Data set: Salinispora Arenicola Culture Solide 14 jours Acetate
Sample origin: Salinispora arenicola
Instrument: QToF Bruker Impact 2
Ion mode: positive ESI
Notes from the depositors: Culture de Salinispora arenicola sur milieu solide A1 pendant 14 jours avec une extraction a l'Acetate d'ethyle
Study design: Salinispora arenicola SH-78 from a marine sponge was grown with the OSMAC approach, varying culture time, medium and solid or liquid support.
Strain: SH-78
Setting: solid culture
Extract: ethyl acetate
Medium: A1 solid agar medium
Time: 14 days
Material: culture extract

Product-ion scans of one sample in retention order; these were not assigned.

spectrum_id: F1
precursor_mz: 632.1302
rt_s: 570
mz_values: [45.0338, 57.0697, 59.0490, 71.0857, 85.1016, 89.0600, 117.0906, 133.0860, 175.1323, 176.1285, 220.1540, 260.7141, 264.1796, 308.2080]
intensity_values: [31, 45, 100, 18, 29, 34, 62, 32, 35, 39, 38, 20, 30, 20]

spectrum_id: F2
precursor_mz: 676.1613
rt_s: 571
mz_values: [45.0335, 57.0697, 59.0490, 71.0860, 85.1012, 89.0601, 117.0909, 133.0863, 175.1327, 176.1287, 177.1124, 220.1539, 260.7151, 264.1794]
intensity_values: [38, 46, 100, 20, 19, 30, 56, 27, 36, 45, 18, 39, 26, 28]

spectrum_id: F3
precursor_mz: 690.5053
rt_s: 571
mz_values: [45.0335, 57.0700, 59.0489, 85.1016, 89.0597, 117.0909, 133.0855, 175.1328, 176.1277, 177.1126, 220.1553, 260.7150, 264.1802, 308.2068]
intensity_values: [37, 40, 100, 32, 40, 72, 45, 39, 47, 28, 42, 32, 30, 25]

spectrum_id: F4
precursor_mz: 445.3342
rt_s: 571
mz_values: [57.0338, 59.0487, 79.0539, 81.0700, 105.0703, 109.0644, 115.0758, 117.0911, 133.0648, 151.0749, 175.1329, 230.1178, 233.1739, 249.0525]
intensity_values: [9, 100, 6, 13, 10, 7, 4, 50, 4, 22, 25, 7, 7, 50]

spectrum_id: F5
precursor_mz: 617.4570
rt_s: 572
mz_values: [45.0337, 57.0698, 59.0490, 71.0853, 85.1012, 89.0596, 117.0906, 133.0855, 175.1326, 176.1282, 220.1543, 233.1739, 264.1797, 308.2059]
intensity_values: [26, 45, 100, 27, 30, 34, 71, 27, 33, 40, 50, 18, 32, 23]

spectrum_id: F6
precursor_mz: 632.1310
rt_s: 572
mz_values: [45.0335, 57.0697, 59.0489, 71.0856, 85.1008, 89.0596, 117.0909, 133.0860, 175.1327, 176.1277, 220.1538, 260.7154, 264.1793, 308.2055]
intensity_values: [33, 36, 100, 19, 20, 28, 59, 24, 31, 40, 40, 20, 29, 19]

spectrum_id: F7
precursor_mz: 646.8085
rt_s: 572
mz_values: [45.0334, 57.0697, 59.0490, 71.0856, 85.1015, 89.0598, 117.0907, 133.0854, 175.1327, 176.1280, 220.1542, 260.7146, 264.1793, 308.2066]
intensity_values: [22, 36, 100, 25, 27, 32, 65, 23, 32, 43, 40, 24, 29, 18]

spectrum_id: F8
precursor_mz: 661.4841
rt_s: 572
mz_values: [45.0335, 57.0696, 59.0488, 71.0851, 85.1010, 87.0438, 89.0596, 117.0907, 133.0859, 175.1322, 176.1278, 220.1532, 260.7138, 264.1803]
intensity_values: [24, 41, 100, 24, 25, 20, 32, 66, 29, 30, 51, 46, 31, 24]

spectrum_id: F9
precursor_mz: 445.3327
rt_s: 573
mz_values: [57.0334, 59.0490, 79.0539, 81.0699, 99.0800, 105.0703, 109.0641, 117.0907, 151.0742, 175.1332, 230.1172, 233.1738, 249.0518, 263.0677]
intensity_values: [6, 100, 5, 5, 5, 7, 5, 50, 18, 24, 6, 7, 42, 5]

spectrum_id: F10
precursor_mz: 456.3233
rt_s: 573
mz_values: [57.0331, 59.0496, 60.0510, 81.0302, 95.0850, 117.0907, 118.0953, 175.1329, 233.1741, 249.0493, 249.0565, 263.0685, 331.2067, 454.2028]
intensity_values: [20, 98, 8, 11, 12, 100, 11, 41, 18, 12, 11, 12, 8, 8]

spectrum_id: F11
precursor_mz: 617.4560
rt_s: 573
mz_values: [45.0334, 57.0695, 59.0488, 71.0853, 85.1012, 89.0602, 117.0911, 133.0852, 175.1335, 176.1280, 177.1119, 220.1536, 264.1795, 308.2065]
intensity_values: [34, 38, 100, 23, 27, 33, 57, 31, 27, 40, 20, 48, 32, 19]

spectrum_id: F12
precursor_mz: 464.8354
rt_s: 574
mz_values: [59.0490, 98.9842, 101.0953, 105.0714, 109.0654, 117.0905, 151.0738, 175.1313, 176.1365, 186.1262, 199.0731, 233.1743, 249.0513, 297.1498]
intensity_values: [90, 41, 19, 18, 17, 89, 54, 35, 18, 19, 65, 23, 100, 18]

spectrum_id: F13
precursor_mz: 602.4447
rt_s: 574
mz_values: [45.0337, 57.0696, 59.0490, 71.0853, 85.1012, 89.0597, 117.0903, 133.0857, 175.1322, 176.1288, 177.1128, 220.1539, 264.1809, 308.2044]
intensity_values: [35, 45, 100, 30, 35, 41, 60, 35, 31, 48, 20, 46, 37, 23]

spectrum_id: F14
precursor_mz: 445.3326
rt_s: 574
mz_values: [57.0335, 59.0490, 79.0543, 91.0542, 105.0698, 109.0651, 117.0913, 133.0660, 151.0755, 175.1324, 230.1176, 233.1744, 249.0531, 263.0712]
intensity_values: [9, 100, 10, 7, 14, 8, 59, 7, 29, 27, 16, 7, 67, 8]

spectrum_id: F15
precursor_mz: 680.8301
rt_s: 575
mz_values: [45.0334, 57.0699, 59.0490, 71.0853, 85.1015, 89.0600, 117.0911, 133.0858, 175.1327, 176.1290, 220.1541, 233.1742, 260.7141, 264.1805]
intensity_values: [21, 34, 100, 29, 29, 30, 65, 23, 33, 34, 39, 19, 34, 27]

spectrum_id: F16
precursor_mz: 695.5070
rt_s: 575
mz_values: [57.0697, 59.0488, 71.0853, 85.1007, 89.0597, 117.0908, 133.0862, 175.1328, 176.1284, 220.1542, 233.1744, 260.7137, 264.1801, 282.7272]
intensity_values: [37, 100, 23, 23, 23, 64, 27, 39, 35, 37, 22, 39, 24, 24]

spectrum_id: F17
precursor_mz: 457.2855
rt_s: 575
mz_values: [59.0485, 81.0710, 95.0852, 105.0731, 109.1005, 117.0908, 133.0661, 133.0728, 151.0763, 151.1550, 165.0924, 175.1335, 249.0530, 263.0681]
intensity_values: [47, 32, 100, 20, 38, 69, 21, 20, 48, 23, 24, 20, 85, 40]

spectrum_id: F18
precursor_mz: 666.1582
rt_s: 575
mz_values: [45.0334, 57.0697, 59.0491, 71.0856, 85.1011, 89.0599, 117.0909, 133.0863, 175.1325, 176.1279, 220.1544, 260.7138, 264.1807, 308.2067]
intensity_values: [22, 44, 100, 27, 27, 23, 68, 20, 42, 40, 41, 35, 27, 19]

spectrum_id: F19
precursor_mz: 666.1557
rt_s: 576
mz_values: [45.0336, 57.0695, 59.0489, 71.0856, 85.1015, 89.0598, 117.0912, 175.1330, 176.1283, 220.1542, 233.1749, 260.7140, 264.1804, 308.2055]
intensity_values: [19, 42, 100, 24, 23, 19, 60, 35, 37, 37, 20, 33, 31, 20]

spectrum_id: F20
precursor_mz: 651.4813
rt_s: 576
mz_values: [45.0335, 57.0697, 59.0490, 71.0852, 85.1011, 89.0602, 117.0909, 133.0860, 175.1334, 176.1288, 220.1548, 260.7146, 264.1801, 308.2050]
intensity_values: [22, 48, 100, 25, 27, 34, 77, 23, 35, 35, 42, 28, 30, 26]

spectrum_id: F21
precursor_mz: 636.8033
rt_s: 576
mz_values: [45.0335, 57.0696, 59.0491, 71.0855, 85.1012, 89.0597, 117.0909, 133.0857, 175.1325, 176.1274, 220.1549, 260.7146, 264.1800, 308.2071]
intensity_values: [24, 40, 100, 21, 21, 30, 64, 21, 31, 32, 40, 20, 31, 18]

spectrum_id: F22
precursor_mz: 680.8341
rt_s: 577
mz_values: [45.0338, 57.0697, 59.0490, 71.0853, 85.1011, 89.0594, 117.0907, 133.0863, 175.1329, 176.1278, 220.1549, 233.1739, 260.7151, 264.1812]
intensity_values: [23, 44, 100, 21, 26, 28, 73, 24, 44, 46, 41, 21, 32, 32]

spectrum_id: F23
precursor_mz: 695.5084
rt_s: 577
mz_values: [57.0695, 59.0491, 71.0853, 85.1010, 89.0597, 117.0906, 133.0858, 175.1322, 176.1277, 220.1532, 233.1750, 260.7147, 264.1801, 308.2050]
intensity_values: [41, 100, 30, 32, 33, 82, 33, 45, 46, 44, 23, 32, 30, 21]

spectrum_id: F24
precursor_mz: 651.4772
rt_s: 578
mz_values: [45.0337, 57.0697, 59.0490, 71.0856, 85.1007, 89.0595, 117.0906, 133.0858, 175.1322, 176.1285, 220.1542, 260.7144, 264.1786, 308.2052]
intensity_values: [21, 38, 100, 23, 27, 27, 60, 25, 32, 44, 38, 23, 30, 21]

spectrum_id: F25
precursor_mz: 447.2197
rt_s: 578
mz_values: [55.0541, 59.0485, 83.0855, 91.0539, 99.0808, 105.0700, 109.0646, 117.0907, 123.0805, 133.0656, 151.0757, 249.0524, 250.0572, 349.1434]
intensity_values: [7, 9, 12, 6, 8, 18, 10, 16, 7, 7, 43, 100, 7, 10]

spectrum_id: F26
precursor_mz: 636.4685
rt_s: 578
mz_values: [45.0336, 57.0697, 59.0489, 71.0852, 85.1015, 89.0597, 117.0909, 133.0865, 175.1337, 176.1281, 220.1547, 260.7131, 264.1801, 308.2054]
intensity_values: [24, 39, 100, 19, 21, 20, 54, 21, 32, 36, 33, 22, 26, 19]

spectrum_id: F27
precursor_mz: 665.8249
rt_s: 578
mz_values: [45.0337, 57.0697, 59.0489, 71.0856, 85.1012, 89.0598, 117.0910, 133.0858, 175.1325, 176.1279, 220.1533, 260.7144, 264.1801, 308.2055]
intensity_values: [31, 45, 100, 24, 28, 29, 62, 27, 44, 50, 48, 37, 37, 26]

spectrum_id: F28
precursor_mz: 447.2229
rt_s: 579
mz_values: [55.0546, 59.0493, 79.0539, 83.0856, 91.0546, 99.0803, 105.0696, 109.0647, 117.0914, 133.0641, 151.0738, 249.0524, 250.0578, 349.1400]
intensity_values: [9, 8, 10, 13, 7, 9, 21, 17, 13, 8, 39, 100, 10, 13]

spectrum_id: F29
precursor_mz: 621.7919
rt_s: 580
mz_values: [45.0333, 57.0697, 59.0490, 71.0854, 85.1007, 89.0597, 117.0907, 133.0863, 175.1329, 176.1283, 220.1547, 260.7143, 264.1803, 308.2043]
intensity_values: [28, 46, 100, 22, 25, 50, 68, 37, 49, 56, 47, 36, 41, 21]

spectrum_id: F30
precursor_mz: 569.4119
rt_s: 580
mz_values: [45.0333, 57.0695, 59.0488, 85.1011, 89.0596, 102.0678, 117.0909, 124.0808, 133.0859, 146.0942, 175.1353, 176.1273, 177.1117, 220.1548]
intensity_values: [39, 42, 100, 33, 52, 67, 80, 40, 57, 36, 35, 50, 35, 40]
